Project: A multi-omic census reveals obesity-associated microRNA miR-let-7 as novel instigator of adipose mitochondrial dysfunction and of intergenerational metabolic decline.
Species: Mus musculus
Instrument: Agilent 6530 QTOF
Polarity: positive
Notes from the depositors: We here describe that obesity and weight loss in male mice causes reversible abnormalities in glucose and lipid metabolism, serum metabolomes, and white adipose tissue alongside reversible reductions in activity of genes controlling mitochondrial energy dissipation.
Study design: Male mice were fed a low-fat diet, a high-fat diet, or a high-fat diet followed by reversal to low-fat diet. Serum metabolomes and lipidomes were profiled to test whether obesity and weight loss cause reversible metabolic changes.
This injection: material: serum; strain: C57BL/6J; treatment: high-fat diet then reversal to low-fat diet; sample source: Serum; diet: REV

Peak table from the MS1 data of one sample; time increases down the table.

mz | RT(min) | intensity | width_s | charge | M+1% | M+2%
1027.106 | 4.80 | 1.6e3 | 2 | - | - | -
943.229 | 4.80 | 1.6e3 | 2 | - | - | -
147.079 | 4.80 | 1.5e3 | 3 | - | - | -
1015.992 | 4.80 | 1.5e3 | 2 | - | - | -
1011.139 | 4.80 | 1.5e3 | 2 | 1 | 39 | -
941.236 | 4.80 | 1.4e3 | 2 | - | - | -
420.155 | 4.80 | 1.3e3 | 2 | - | - | -
1001.182 | 4.80 | 1.3e3 | 2 | - | - | -
972.186 | 4.80 | 1.2e3 | 2 | - | - | -
1025.482 | 4.80 | 9.3e2 | 2 | 2 | 88 | -
165.037 | 4.80 | 8.5e2 | 3 | - | - | -
122.059 | 4.80 | 3.3e3 | 2 | - | - | -
1014.483 | 4.80 | 3.3e3 | 2 | 2 | 123 | -
395.146 | 4.80 | 2.8e3 | 2 | - | - | -
124.999 | 4.80 | 1.8e3 | 2 | - | - | -
979.197 | 4.80 | 1.5e3 | 2 | 1 | 50 | -
319.076 | 4.80 | 1.3e3 | 2 | - | - | -
675.112 | 4.80 | 1.1e3 | 3 | - | - | -
402.017 | 4.80 | 1.1e3 | 2 | - | - | -
666.101 | 4.80 | 9.6e2 | 2 | - | - | -
417.131 | 4.81 | 4.1e3 | 3 | - | - | -
505.180 | 4.81 | 7.2e2 | 2 | - | - | -
1013.544 | 4.81 | 9.2e2 | 3 | 2 | 67 | -
679.125 | 4.82 | 1.4e3 | 4 | - | - | -
172.128 | 4.82 | 1.1e3 | 2 | - | - | -
172.097 | 4.82 | 9.5e2 | 2 | - | - | -
983.194 | 4.82 | 7.6e2 | 2 | - | - | -
811.038 | 4.82 | 8.1e2 | 3 | - | - | -
962.409 | 4.82 | 7.8e2 | 2 | - | - | -
629.970 | 4.83 | 4.2e3 | 2 | 3 | 107 | -
960.421 | 4.83 | 3.6e3 | 2 | 2 | 88 | -
281.175 | 4.83 | 3.0e3 | 2 | - | - | -
635.288 | 4.83 | 2.4e3 | 2 | 3 | 109 | -
480.965 | 4.83 | 1.8e3 | 2 | - | - | -
963.426 | 4.83 | 1.6e3 | 3 | 2 | 94 | -
473.477 | 4.83 | 9.2e2 | 1 | - | - | -
473.225 | 4.83 | 7.6e2 | 2 | - | - | -
169.124 | 4.83 | 7.1e2 | 3 | - | - | -
640.617 | 4.83 | 3.5e3 | 2 | 3 | 87 | -
897.939 | 4.83 | 3.5e3 | 2 | 2 | 78 | -
203.108 | 4.83 | 1.3e3 | 2 | - | - | -
908.934 | 4.83 | 1.2e3 | 2 | 1 | 66 | -
964.422 | 4.83 | 1.1e3 | 1 | - | - | -
598.961 | 4.83 | 1.1e3 | 3 | - | - | -
480.719 | 4.83 | 1.1e3 | 2 | - | - | -
599.631 | 4.83 | 9.8e2 | 2 | - | - | -
966.434 | 4.84 | 1.3e3 | 3 | 2 | 132 | -
476.724 | 4.84 | 8.5e2 | 2 | - | - | -
477.142 | 4.84 | 7.9e2 | 3 | - | - | -
137.133 | 4.85 | 1.8e3 | 3 | - | - | -
122.055 | 4.85 | 3.0e3 | 5 | - | - | -
461.154 | 4.85 | 2.8e3 | 2 | - | - | -
483.138 | 4.85 | 2.6e3 | 2 | - | - | -
337.129 | 4.85 | 2.3e3 | 2 | - | - | -
76.040 | 4.85 | 9.4e2 | 1 | - | - | -
101.078 | 4.85 | 9.2e2 | 4 | - | - | -
321.103 | 4.86 | 9.2e2 | 3 | - | - | -
912.474 | 4.86 | 7.8e2 | 2 | - | - | -
922.449 | 4.86 | 7.2e2 | 3 | - | - | -
655.667 | 4.86 | 1.8e3 | 2 | 3 | 87 | -
1036.937 | 4.86 | 1.2e3 | 3 | - | - | -
656.327 | 4.86 | 1.1e3 | 2 | - | - | -
663.343 | 4.86 | 7.3e2 | 2 | - | - | -
120.079 | 4.86 | 7.3e2 | 2 | - | - | -
208.096 | 4.87 | 3.4e3 | 2 | - | - | -
245.139 | 4.87 | 3.1e3 | 2 | - | - | -
983.760 | 4.87 | 3.1e3 | 3 | - | - | -
994.484 | 4.87 | 1.5e3 | 2 | - | - | -
274.181 | 4.87 | 1.3e3 | 3 | - | - | -
166.087 | 4.87 | 1.1e3 | 1 | - | - | -
788.928 | 4.87 | 1.0e3 | 1 | 2 | 101 | -
818.744 | 4.87 | 8.3e2 | 2 | 3 | 145 | -
280.119 | 4.87 | 8.3e2 | 2 | - | - | -
860.552 | 4.87 | 8.0e2 | 2 | - | - | -
983.195 | 4.87 | 2.7e3 | 2 | - | - | -
481.242 | 4.87 | 1.3e3 | 2 | - | - | -
860.794 | 4.87 | 1.0e3 | 2 | - | - | -
395.148 | 4.88 | 2.2e3 | 1 | 1 | 23 | -
253.117 | 4.88 | 8.7e2 | 1 | - | - | -
354.156 | 4.88 | 3.3e3 | 2 | - | - | -
116.071 | 4.88 | 2.5e3 | 2 | - | - | -
1041.504 | 4.88 | 1.0e3 | 4 | - | - | -
1042.167 | 4.88 | 9.2e2 | 2 | - | - | -
985.899 | 4.88 | 8.0e2 | 2 | - | - | -
647.279 | 4.88 | 7.8e2 | 1 | - | - | -
965.185 | 4.88 | 7.5e2 | 2 | - | - | -
714.346 | 4.88 | 7.4e2 | 1 | - | - | -
1020.628 | 4.88 | 7.2e2 | 2 | - | - | -
206.085 | 4.89 | 2.1e3 | 1 | - | - | -
1041.825 | 4.89 | 1.6e3 | 3 | - | - | -
627.346 | 4.89 | 1.3e3 | 1 | - | - | -
527.163 | 4.89 | 9.4e2 | 1 | - | - | -
184.134 | 4.89 | 7.9e2 | 2 | - | - | -
980.620 | 4.90 | 2.5e3 | 2 | - | - | -
985.724 | 4.90 | 1.1e3 | 2 | - | - | -
1004.046 | 4.90 | 8.5e2 | 2 | - | - | -
461.152 | 4.90 | 2.3e3 | 1 | - | - | -
76.040 | 4.90 | 2.2e3 | 2 | - | - | -
392.254 | 4.90 | 1.0e3 | 1 | - | - | -
745.197 | 4.91 | 3.1e3 | 2 | 1 | 36 | -
405.040 | 4.91 | 9.9e2 | 1 | - | - | -
77.041 | 4.91 | 1.0e3 | 3 | - | - | -
124.999 | 4.92 | 7.9e2 | 3 | - | - | -
247.109 | 4.94 | 1.8e3 | 2 | - | - | -
137.132 | 4.95 | 1.7e3 | 4 | - | - | -
137.134 | 4.95 | 1.4e3 | 3 | - | - | -
893.828 | 4.97 | 1.1e3 | 3 | - | - | -
968.509 | 4.97 | 1.0e3 | 4 | - | - | -
807.250 | 4.97 | 9.9e2 | 3 | 2 | 55 | -
461.154 | 4.98 | 1.8e3 | 2 | 1 | 20 | -
1021.223 | 4.98 | 9.8e2 | 2 | - | - | -
968.690 | 4.98 | 9.8e2 | 3 | - | - | -
901.220 | 4.98 | 9.4e2 | 2 | - | - | -
1021.366 | 4.98 | 1.1e3 | 3 | - | - | -
122.053 | 4.98 | 9.1e2 | 3 | - | - | -
326.159 | 4.99 | 1.5e3 | 2 | - | - | -
505.184 | 4.99 | 1.5e3 | 3 | 1 | 35 | -
218.140 | 4.99 | 8.1e2 | 1 | - | - | -
165.092 | 5.01 | 1.3e3 | 2 | - | - | -
843.203 | 5.02 | 3.5e3 | 2 | 1 | 42 | 21
827.235 | 5.02 | 3.2e3 | 2 | - | - | -
169.025 | 5.02 | 1.1e3 | 2 | - | - | -
420.136 | 5.02 | 1.1e3 | 3 | - | - | -
209.116 | 5.02 | 1.0e3 | 3 | - | - | -
217.051 | 5.02 | 8.8e2 | 3 | - | - | -
449.066 | 5.02 | 2.6e3 | 3 | 1 | 24 | 12
125.000 | 5.02 | 2.2e3 | 3 | - | - | -
77.039 | 5.02 | 1.7e3 | 3 | - | - | -
337.163 | 5.02 | 1.1e3 | 3 | - | - | -
225.036 | 5.02 | 9.8e2 | 2 | - | - | -
846.035 | 5.03 | 9.5e2 | 3 | - | - | -
423.197 | 5.03 | 9.2e2 | 3 | - | - | -
867.364 | 5.04 | 1.0e3 | 3 | - | - | -
122.058 | 5.06 | 1.3e3 | 3 | - | - | -
64.016 | 5.06 | 1.0e3 | 9 | - | - | -
673.230 | 5.06 | 8.4e2 | 3 | - | - | -
354.156 | 5.06 | 8.2e2 | 6 | - | - | -
100.076 | 5.06 | 2.2e3 | 8 | - | - | -
549.207 | 5.06 | 1.1e3 | 4 | - | - | -
171.103 | 5.07 | 1.2e3 | 2 | - | - | -
122.055 | 5.07 | 1.1e3 | 4 | - | - | -
499.113 | 5.08 | 1.4e3 | 3 | - | - | -
943.279 | 5.08 | 7.0e2 | 2 | - | - | -
124.999 | 5.08 | 3.0e3 | 2 | - | - | -
931.253 | 5.08 | 2.3e3 | 2 | - | - | -
169.027 | 5.08 | 9.5e2 | 2 | - | - | -
937.270 | 5.09 | 3.9e3 | 2 | 1 | 39 | -
493.092 | 5.09 | 2.9e3 | 3 | 1 | 22 | -
165.090 | 5.09 | 1.4e3 | 3 | - | - | -
381.186 | 5.09 | 1.1e3 | 2 | - | - | -
239.060 | 5.09 | 7.2e2 | 2 | - | - | -
593.233 | 5.09 | 7.2e2 | 3 | - | - | -
480.275 | 5.09 | 1.3e3 | 8 | - | - | -
137.132 | 5.10 | 1.6e3 | 1 | - | - | -
351.118 | 5.10 | 1.0e3 | 2 | - | - | -
969.019 | 5.12 | 1.4e3 | 2 | - | - | -
500.226 | 5.15 | 1.4e3 | 3 | 1 | 30 | -
537.118 | 5.15 | 2.6e3 | 2 | 1 | 26 | -
124.999 | 5.16 | 1.5e3 | 8 | - | - | -
1025.333 | 5.16 | 1.2e3 | 2 | - | - | -
351.123 | 5.16 | 8.1e2 | 6 | - | - | -
543.136 | 5.17 | 1.9e3 | 2 | 1 | 35 | -
923.018 | 5.18 | 1.3e3 | 6 | - | - | -
107.072 | 5.18 | 1.0e3 | 3 | - | - | -
163.133 | 5.19 | 4.1e3 | 3 | - | - | -
185.114 | 5.19 | 1.9e3 | 3 | - | - | -
158.003 | 5.19 | 1.1e3 | 8 | - | - | -
581.146 | 5.19 | 3.0e3 | 2 | - | - | -
288.217 | 5.19 | 1.0e3 | 2 | - | - | -
107.069 | 5.20 | 1.1e3 | 3 | - | - | -
98.985 | 5.20 | 8.0e2 | 3 | - | - | -
169.026 | 5.20 | 6.9e2 | 6 | - | - | -
536.763 | 5.20 | 1.4e3 | 3 | 2 | 81 | -
77.039 | 5.20 | 8.6e2 | 3 | - | - | -
587.163 | 5.22 | 2.8e3 | 3 | - | - | -
514.287 | 5.22 | 1.0e3 | 2 | - | - | -
625.171 | 5.24 | 2.2e3 | 3 | - | - | -
188.129 | 5.24 | 8.9e2 | 2 | - | - | -
631.192 | 5.25 | 4.1e3 | 1 | 1 | 30 | -
121.140 | 5.26 | 7.4e2 | 5 | - | - | -
675.217 | 5.28 | 2.8e3 | 3 | 1 | 36 | -
669.195 | 5.28 | 1.1e3 | 2 | - | - | -
151.095 | 5.28 | 1.5e3 | 2 | - | - | -
1000.245 | 5.29 | 2.3e3 | 2 | - | - | -
1000.751 | 5.29 | 1.2e3 | 2 | - | - | -
1000.008 | 5.30 | 1.3e3 | 2 | 2 | 150 | -
1005.503 | 5.30 | 7.1e2 | 2 | 2 | 86 | -
719.244 | 5.31 | 9.7e2 | 2 | - | - | -
232.097 | 5.33 | 8.8e2 | 3 | - | - | -
308.150 | 5.33 | 8.1e2 | 2 | - | - | -
125.985 | 5.33 | 7.9e2 | 5 | - | - | -
741.287 | 5.34 | 2.3e3 | 2 | 1 | 41 | -
182.985 | 5.35 | 8.2e2 | 4 | - | - | -
747.351 | 5.35 | 4.2e3 | 2 | - | - | -
395.149 | 5.35 | 1.1e3 | 6 | - | - | -
382.699 | 5.36 | 2.4e3 | 2 | - | - | -
385.174 | 5.36 | 2.1e3 | 3 | 2 | 31 | -
383.196 | 5.36 | 1.1e3 | 2 | - | - | -
205.084 | 5.37 | 3.0e3 | 2 | - | - | -
246.243 | 5.37 | 2.7e3 | 2 | - | - | -
